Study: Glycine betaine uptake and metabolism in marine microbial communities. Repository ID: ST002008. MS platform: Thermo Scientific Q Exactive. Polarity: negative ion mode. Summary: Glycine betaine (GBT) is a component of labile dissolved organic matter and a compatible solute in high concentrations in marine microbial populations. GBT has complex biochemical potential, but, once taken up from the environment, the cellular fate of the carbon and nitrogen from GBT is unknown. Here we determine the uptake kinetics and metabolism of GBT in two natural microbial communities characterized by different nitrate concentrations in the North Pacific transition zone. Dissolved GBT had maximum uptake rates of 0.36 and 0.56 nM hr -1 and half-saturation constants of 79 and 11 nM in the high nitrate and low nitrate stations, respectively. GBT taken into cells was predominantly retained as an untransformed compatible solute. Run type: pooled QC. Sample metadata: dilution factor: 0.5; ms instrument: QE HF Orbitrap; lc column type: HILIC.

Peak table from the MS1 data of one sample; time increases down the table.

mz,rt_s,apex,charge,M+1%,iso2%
63.9611,2,8.2e5,-,-,-
60.9873,4,1.3e6,1,3,-
61.9880,4,1.0e6,-,-,-
96.9589,5,1.8e6,-,-,-
66.0085,7,2.1e6,-,-,-
139.9309,7,1.9e6,-,-,-
88.0391,7,1.7e6,-,-,-
185.9241,7,9.2e5,-,-,-
60.0079,7,3.2e6,-,-,-
61.0007,7,1.0e6,-,-,-
60.9878,8,4.7e6,1,3,-
83.0238,8,2.7e6,-,-,-
75.0075,8,1.6e6,-,-,-
94.9794,8,1.3e6,-,-,-
105.0446,8,1.3e6,-,-,-
60.9830,8,9.9e5,-,-,-
107.0351,9,3.8e6,-,-,-
109.0395,9,3.3e6,-,-,-
91.0289,9,3.3e6,-,-,-
132.0556,9,3.1e6,-,-,-
120.0555,9,2.1e6,-,-,-
145.0509,9,1.9e6,-,-,-
130.0399,9,1.8e6,-,-,-
82.0398,9,1.6e6,-,-,-
171.0668,9,1.6e6,-,-,-
92.0242,9,1.4e6,-,-,-
133.0508,9,1.4e6,-,-,-
131.0352,9,1.3e6,-,-,-
121.0508,9,1.2e6,-,-,-
60.9883,9,1.2e6,1,11,-
163.0616,9,1.2e6,-,-,-
118.0399,9,1.1e6,-,-,-
60.9667,9,9.4e5,-,-,-
148.0506,9,9.1e5,-,-,-
159.0667,9,9.1e5,-,-,-
147.0666,9,8.7e5,-,-,-
136.0505,9,8.6e5,-,-,-
150.0663,9,8.2e5,-,-,-
123.0552,9,7.2e5,-,-,-
61.0005,9,1.0e6,-,-,-
60.9831,9,8.5e5,-,-,-
60.9958,10,4.8e6,-,-,-
255.2329,10,1.4e6,-,-,-
60.9829,10,1.1e6,-,-,-
60.9880,10,5.3e6,-,-,-
60.0079,10,3.8e6,-,-,-
60.9948,10,2.1e6,-,-,-
283.2643,10,1.1e6,-,-,-
60.9956,11,5.2e6,-,-,-
60.9891,11,1.2e6,-,-,-
107.0351,11,3.5e6,-,-,-
109.0395,11,3.1e6,-,-,-
91.0289,11,2.3e6,-,-,-
132.0556,11,2.0e6,-,-,-
82.0398,11,2.0e6,-,-,-
65.0132,11,1.8e6,-,-,-
92.0242,11,1.2e6,-,-,-
133.0509,11,8.2e5,-,-,-
130.0400,11,7.8e5,-,-,-
60.9879,12,5.4e6,-,-,-
60.9887,12,2.1e6,-,-,-
61.0007,12,1.1e6,-,-,-
107.0351,15,5.3e6,-,-,-
83.0238,15,4.4e6,-,-,-
109.0395,15,3.7e6,-,-,-
132.0557,15,3.2e6,-,-,-
91.0289,15,2.7e6,-,-,-
82.0398,15,2.4e6,-,-,-
145.0510,15,1.9e6,-,-,-
65.0132,15,1.9e6,-,-,-
120.0556,15,1.7e6,-,-,-
92.0242,15,1.7e6,-,-,-
133.0509,15,1.2e6,-,-,-
68.0129,15,1.1e6,-,-,-
131.0352,15,1.0e6,-,-,-
136.0506,15,9.8e5,-,-,-
171.0669,15,9.8e5,-,-,-
121.0509,15,9.7e5,-,-,-
82.0286,15,9.6e5,-,-,-
105.0446,15,9.4e5,-,-,-
118.0399,15,9.1e5,-,-,-
186.0778,15,8.9e5,-,-,-
163.0617,15,7.9e5,-,-,-
147.0667,15,7.5e5,-,-,-
61.9870,15,2.4e6,-,-,-
107.0351,17,3.8e6,-,-,-
60.0080,17,3.1e6,-,-,-
132.0557,17,2.5e6,-,-,-
130.0400,17,1.3e6,-,-,-
145.0510,17,1.1e6,-,-,-
105.0446,17,1.1e6,-,-,-
109.0396,21,1.3e6,-,-,-
65.0132,21,1.1e6,-,-,-
82.0398,21,9.2e5,-,-,-
60.9831,22,7.2e5,-,-,-
61.0168,22,7.1e5,-,-,-
60.0079,23,2.9e6,-,-,-
80.9639,25,1.0e6,-,-,-
83.0238,27,2.9e6,-,-,-
107.0351,27,2.1e6,1,3,-
82.0398,27,1.5e6,-,-,-
65.0132,27,1.3e6,-,-,-
132.0556,27,9.6e5,-,-,-
60.9883,28,5.2e6,-,-,-
60.9958,28,4.4e6,-,-,-
109.0395,28,2.5e6,-,-,-
60.9887,28,1.7e6,-,-,-
91.0289,28,1.7e6,-,-,-
92.0242,28,1.3e6,-,-,-
145.0510,28,9.0e5,-,-,-
60.9883,29,5.1e6,-,-,-
61.0168,29,8.4e5,-,-,-
194.9053,30,9.0e5,-,-,-
60.9948,32,2.4e6,-,-,-
61.0007,32,1.2e6,-,-,-
60.9950,33,1.9e6,-,-,-
61.9870,33,1.8e6,-,-,-
60.9830,33,1.2e6,-,-,-
60.9957,33,5.4e6,-,-,-
60.9884,33,4.1e6,-,-,-
61.0169,33,9.4e5,-,-,-
117.9275,34,1.4e6,-,-,-
75.0075,34,1.3e6,-,-,-
60.0079,35,3.1e6,1,4,-
65.0132,36,8.0e5,-,-,-
60.9880,37,3.9e6,-,-,-
109.0396,37,1.8e6,-,-,-
107.0351,37,1.5e6,-,-,-
82.0398,37,1.2e6,-,-,-
61.0168,37,1.0e6,-,-,-
92.0242,37,8.4e5,-,-,-
60.0079,38,3.1e6,-,-,-
60.9877,40,3.1e6,-,-,-
60.9829,40,1.2e6,-,-,-
61.0168,40,8.3e5,-,-,-
60.9958,41,3.8e6,-,-,-
60.9667,41,1.1e6,-,-,-
60.9949,41,2.5e6,-,-,-
60.9830,41,1.2e6,-,-,-
109.0396,42,2.5e6,-,-,-
91.0289,42,1.7e6,-,-,-
132.0556,42,1.6e6,-,-,-
92.0242,42,1.3e6,-,-,-
145.0510,42,1.1e6,-,-,-
60.0079,44,3.1e6,1,2,-
83.0238,44,2.9e6,-,-,-
107.0351,44,2.5e6,-,-,-
82.0398,44,1.6e6,-,-,-
65.0132,44,9.5e5,-,-,-
60.9879,44,5.9e6,-,-,-
60.9667,44,1.2e6,-,-,-
61.9870,46,1.9e6,-,-,-
60.9958,51,5.7e6,-,-,-
83.0238,51,1.6e6,-,-,-
60.9880,51,5.2e6,1,1,-
60.9949,51,2.4e6,-,-,-
107.0351,51,1.1e6,-,-,-
60.9879,52,5.6e6,1,1,-
60.0078,52,2.5e6,-,-,-
60.9667,52,1.3e6,-,-,-
61.0168,52,1.1e6,-,-,-
132.0557,52,7.3e5,-,-,-
60.9950,52,1.6e6,-,-,-
60.9958,53,5.4e6,-,-,-
60.9830,53,1.2e6,-,-,-
60.9956,54,5.4e6,-,-,-
61.9870,54,1.9e6,-,-,-
60.9881,55,5.4e6,-,-,-
60.9887,55,2.2e6,-,-,-
60.9668,55,9.7e5,-,-,-
60.9879,55,5.4e6,-,-,-
60.9949,55,2.5e6,-,-,-
61.0006,55,1.2e6,-,-,-
83.0238,56,1.9e6,-,-,-
109.0396,56,1.3e6,-,-,-
60.9830,56,1.2e6,-,-,-
91.0290,56,1.1e6,-,-,-
82.0398,56,1.1e6,-,-,-
60.9667,56,1.1e6,-,-,-
132.0557,56,8.8e5,-,-,-
60.9958,56,5.1e6,-,-,-
60.9889,56,2.4e6,-,-,-
61.0168,56,9.9e5,-,-,-
61.0010,56,7.2e5,-,-,-
60.9880,57,5.1e6,-,-,-
60.9948,57,2.6e6,-,-,-
60.9668,57,1.0e6,-,-,-
60.9829,57,1.1e6,-,-,-
107.0351,58,1.7e6,-,-,-
60.9957,61,5.6e6,1,2,-
60.9832,61,1.1e6,-,-,-
60.9879,61,4.5e6,-,-,-
60.9887,61,2.3e6,-,-,-
60.9878,62,5.4e6,-,-,-
60.9830,62,1.0e6,-,-,-
60.9880,62,1.8e6,-,-,-
60.9881,63,4.7e6,-,-,-
60.9833,63,1.1e6,-,-,-
61.0008,63,9.7e5,-,-,-
60.9879,64,5.8e6,-,-,-
